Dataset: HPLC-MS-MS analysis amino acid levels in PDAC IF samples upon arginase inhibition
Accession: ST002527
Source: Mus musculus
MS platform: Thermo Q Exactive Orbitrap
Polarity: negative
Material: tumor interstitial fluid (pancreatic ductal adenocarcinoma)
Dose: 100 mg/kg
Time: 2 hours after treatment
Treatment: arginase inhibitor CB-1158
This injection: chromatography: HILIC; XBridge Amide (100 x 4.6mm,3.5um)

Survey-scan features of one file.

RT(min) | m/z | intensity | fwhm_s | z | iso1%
0.09 | 255.8221 | 4.2e4 | 11 | - | -
0.11 | 146.9660 | 5.8e5 | 9 | - | -
0.11 | 85.9999 | 6.8e4 | 9 | - | -
0.11 | 66.0097 | 5.6e4 | 9 | - | -
0.11 | 162.9399 | 4.8e4 | 9 | - | -
0.11 | 137.9180 | 2.4e4 | 16 | - | -
0.14 | 235.9535 | 8.0e4 | 54 | - | -
0.16 | 153.8687 | 7.7e4 | 39 | - | -
0.19 | 169.8776 | 6.1e4 | 82 | - | -
0.19 | 155.8658 | 4.9e4 | 33 | - | -
0.19 | 278.0005 | 4.1e4 | 38 | - | -
0.19 | 213.8797 | 2.7e4 | 28 | - | -
0.21 | 114.9363 | 2.1e5 | 57 | - | -
0.21 | 255.9267 | 2.2e4 | 26 | - | -
0.24 | 89.0276 | 4.1e4 | 11 | - | -
0.34 | 61.0202 | 4.5e4 | 14 | - | -
0.37 | 74.0249 | 2.3e5 | 14 | - | -
0.37 | 135.8948 | 9.4e4 | 71 | - | -
0.37 | 364.8896 | 2.3e4 | 179 | - | -
0.45 | 61.9883 | 7.2e5 | 11 | - | -
0.45 | 116.9725 | 5.4e5 | 8 | - | -
0.45 | 160.8684 | 5.2e4 | 76 | - | -
0.45 | 173.8289 | 3.4e4 | 78 | - | -
0.45 | 217.0117 | 1.9e4 | 28 | - | -
0.52 | 141.0635 | 1.8e4 | 22 | - | -
0.55 | 116.9286 | 5.0e5 | 43 | - | -
0.55 | 136.8917 | 2.5e5 | 70 | - | -
0.58 | 73.0296 | 4.8e5 | 8 | - | -
0.58 | 169.8341 | 2.6e5 | 85 | - | -
0.58 | 167.8368 | 2.1e5 | 85 | - | -
0.58 | 171.8316 | 1.2e5 | 87 | - | -
0.58 | 89.0220 | 5.0e4 | 48 | - | -
0.58 | 61.0201 | 4.4e4 | 15 | - | -
0.60 | 116.9725 | 5.8e5 | 27 | - | -
0.68 | 69.0095 | 3.5e5 | 40 | - | -
0.71 | 73.0296 | 4.8e5 | 11 | - | -
0.73 | 116.9344 | 7.6e4 | 70 | - | -
0.73 | 105.0192 | 5.5e4 | 25 | - | -
0.76 | 112.0517 | 5.2e5 | 16 | - | -
0.76 | 137.8920 | 3.2e4 | 59 | - | -
